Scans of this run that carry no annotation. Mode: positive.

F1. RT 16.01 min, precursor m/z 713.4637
207.2120 21
285.2563 36
302.2842 26
348.2892 29
536.4825 26
550.4968 22
554.4908 61
556.5040 26
568.5055 29
572.5019 100
573.5070 44
574.5160 51
586.5163 91
587.5209 35

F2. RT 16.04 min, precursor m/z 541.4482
337.2614 11
338.2664 3
541.4498 100

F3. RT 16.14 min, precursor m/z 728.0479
285.2569 19
286.2601 5
302.2833 11
344.2977 5
362.3052 15
550.4973 18
551.5013 6
568.5065 44
569.5110 16
570.5192 8
586.5177 100
587.5215 48
588.5305 19
589.5329 6

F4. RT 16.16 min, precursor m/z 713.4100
285.2569 25
302.2839 29
536.4800 19
554.4904 45
556.5013 20
568.5084 26
569.5103 20
572.5018 100
573.5051 28
574.5162 54
574.5578 17
575.5197 21
586.5172 72
587.5202 36

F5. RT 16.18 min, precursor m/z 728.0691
266.2475 8
285.2578 23
302.2823 16
362.3052 23
363.3069 7
550.4950 17
551.4988 6
568.5079 49
569.5106 16
570.5208 9
586.5172 100
587.5190 43
588.5302 27
589.5367 8

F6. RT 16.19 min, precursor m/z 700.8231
261.2557 6
263.2345 6
279.2680 7
304.3631 3
306.2785 8
348.2887 3
395.2546 5
559.5065 100
560.5100 35
561.5159 15
572.5026 5
573.5067 5
586.5166 3
587.5233 3

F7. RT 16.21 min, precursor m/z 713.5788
285.2570 29
302.2844 30
362.3043 19
550.4936 22
554.4897 47
555.4916 17
556.5043 19
568.5068 39
569.5085 21
572.5026 100
573.5067 39
574.5148 51
586.5184 77
587.5194 39

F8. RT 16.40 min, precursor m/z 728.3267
266.2474 8
285.2581 21
302.2838 17
304.2987 8
362.3053 14
550.4951 19
551.5009 9
568.5062 42
569.5098 20
570.5212 20
586.5177 100
587.5207 34
588.5311 53
589.5372 15

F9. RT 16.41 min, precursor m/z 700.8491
263.2370 3
279.2666 4
294.2828 4
306.2775 7
395.2531 4
559.5055 100
560.5107 32
561.5130 12
562.5199 3
572.5012 4
573.5035 4
586.5211 8
587.5218 4
588.5322 3

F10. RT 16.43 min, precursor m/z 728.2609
266.2463 8
285.2573 21
302.2840 20
362.3054 24
364.3181 8
550.4953 19
551.4975 10
568.5058 38
569.5103 19
570.5229 17
586.5181 100
587.5215 58
588.5313 45
589.5360 19

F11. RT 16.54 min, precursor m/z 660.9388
261.2567 12
262.2586 7
263.2735 11
279.2675 50
280.2650 13
281.2831 10
297.2771 7
395.2549 38
396.2583 6
521.4916 25
522.4943 14
617.4878 100
618.4938 38
619.4922 17

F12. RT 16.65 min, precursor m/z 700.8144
263.2395 6
279.2711 7
280.2717 6
306.2786 4
307.2816 4
395.2530 5
559.5063 100
560.5095 49
561.5135 13
572.5007 6
573.5033 5
574.5135 4
586.5178 6
588.5363 6

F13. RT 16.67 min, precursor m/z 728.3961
285.2578 18
302.2846 14
304.2997 9
362.3040 19
364.3203 12
550.4966 17
568.5059 45
569.5107 18
570.5214 31
571.5250 19
586.5173 100
587.5203 48
588.5328 62
589.5359 29

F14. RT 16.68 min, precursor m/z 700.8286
261.2591 3
263.2350 3
279.2688 8
306.2774 6
438.2977 3
554.4922 3
559.5068 100
560.5103 40
561.5142 11
562.5123 5
572.5036 5
573.5033 3
586.5236 3
587.5201 3

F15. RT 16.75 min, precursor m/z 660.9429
173.0215 10
179.1799 7
239.2365 6
261.2583 9
263.2725 8
279.2694 22
280.2703 11
281.2798 9
297.2783 8
395.2544 34
521.4898 12
617.4882 100
618.4926 43
619.4933 8

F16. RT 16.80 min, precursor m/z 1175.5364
261.2567 2
279.2668 5
281.2846 3
395.2550 4
519.5138 2
522.4957 3
617.4882 47
618.4910 19
619.4947 6
660.5311 100
661.5350 46
662.5372 15
663.5377 4

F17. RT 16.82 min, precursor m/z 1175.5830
279.2675 6
395.2544 4
521.4940 3
537.3293 2
617.4877 48
618.4907 20
619.4951 4
660.5308 100
661.5329 47
662.5362 16
663.5145 2
663.5399 3
727.5369 3
1050.3141 2

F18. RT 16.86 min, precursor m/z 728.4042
285.2559 24
302.2834 17
362.3036 19
550.4965 12
552.5120 11
568.5078 53
569.5112 16
570.5226 34
571.5269 14
586.5167 100
587.5201 40
588.5314 80
589.5369 29
660.5311 11

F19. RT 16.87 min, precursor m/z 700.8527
279.2689 6
285.2576 4
304.2996 3
306.2789 10
395.2532 3
559.5062 100
560.5101 47
561.5140 14
562.5211 3
572.4993 4
573.5031 3
586.5208 9
587.5198 3
588.5308 5

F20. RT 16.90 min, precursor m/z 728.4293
266.2471 11
285.2565 16
302.2833 17
304.3004 10
362.3037 27
550.4965 17
568.5072 39
569.5096 19
570.5212 36
586.5175 100
587.5214 44
588.5317 69
589.5359 22
660.5306 12

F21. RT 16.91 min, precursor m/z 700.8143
263.2351 6
279.2669 4
280.2625 5
285.2568 3
306.2776 9
438.2949 4
559.5068 100
560.5092 42
561.5148 13
572.5062 4
573.5062 5
586.5228 9
587.5212 8
589.5359 4

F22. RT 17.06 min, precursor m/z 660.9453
173.0211 14
235.2413 8
261.2574 14
263.2727 12
279.2682 48
281.2837 12
297.2789 18
377.2451 10
395.2552 40
396.2563 14
521.4930 15
617.4896 100
618.4922 46
619.4946 10

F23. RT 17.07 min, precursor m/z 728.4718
285.2574 17
302.2840 15
304.2995 13
362.3035 22
364.3188 9
550.4948 10
568.5071 35
569.5107 15
570.5223 40
571.5252 17
586.5178 100
587.5197 59
588.5325 78
589.5369 29

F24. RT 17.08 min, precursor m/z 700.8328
279.2671 7
285.2561 3
306.2786 11
321.2811 3
348.2913 3
438.2934 4
559.5067 100
560.5113 42
561.5179 9
562.5187 6
572.5033 4
574.5165 5
586.5155 4
587.5250 3

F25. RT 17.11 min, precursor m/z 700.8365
279.2662 7
280.2604 3
302.2820 3
306.2792 8
438.2974 4
558.5060 3
559.5065 100
560.5117 43
561.5148 18
572.5070 8
573.5034 7
574.5135 5
586.5204 7
588.5328 5

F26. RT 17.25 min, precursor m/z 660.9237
173.0226 12
261.2574 9
262.2593 6
263.2736 17
279.2678 28
280.2714 12
297.2787 13
377.2476 6
395.2545 29
396.2611 11
521.4949 8
617.4884 100
618.4927 42
619.4939 16

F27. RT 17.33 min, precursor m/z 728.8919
285.2581 26
302.2844 16
344.2943 14
362.3048 28
364.3190 13
568.5078 36
569.5112 22
570.5213 40
571.5274 19
586.5173 100
587.5203 33
588.5333 87
589.5369 40
660.5342 22

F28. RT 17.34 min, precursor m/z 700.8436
279.2700 8
280.2670 4
294.2764 5
306.2779 12
554.4924 4
559.5070 100
560.5093 36
561.5196 10
570.5254 4
575.4934 6
586.5153 7
587.5211 6
588.5324 4
589.5377 5

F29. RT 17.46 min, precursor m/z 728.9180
285.2564 19
302.2834 11
304.2989 25
362.3040 31
550.4944 10
552.5124 22
568.5075 33
569.5119 17
570.5218 43
571.5253 24
586.5177 91
587.5200 41
588.5326 100
589.5355 47

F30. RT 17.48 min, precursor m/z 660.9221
173.0233 8
223.2425 9
261.2580 17
279.2675 29
280.2668 9
281.2841 14
297.2814 9
395.2549 33
396.2578 11
519.5097 9
521.4910 13
617.4890 100
618.4919 45
619.4943 13

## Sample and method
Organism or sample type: Sorangium cellulosum
Acquired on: maXis 4G
This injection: extract: culture extract; method: auto-MS2; medium: H medium; strain: So ce38
Study: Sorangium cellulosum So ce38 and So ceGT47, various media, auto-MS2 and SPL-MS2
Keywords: myxobacteria, Sorangium cellulosum, SPL-MS2
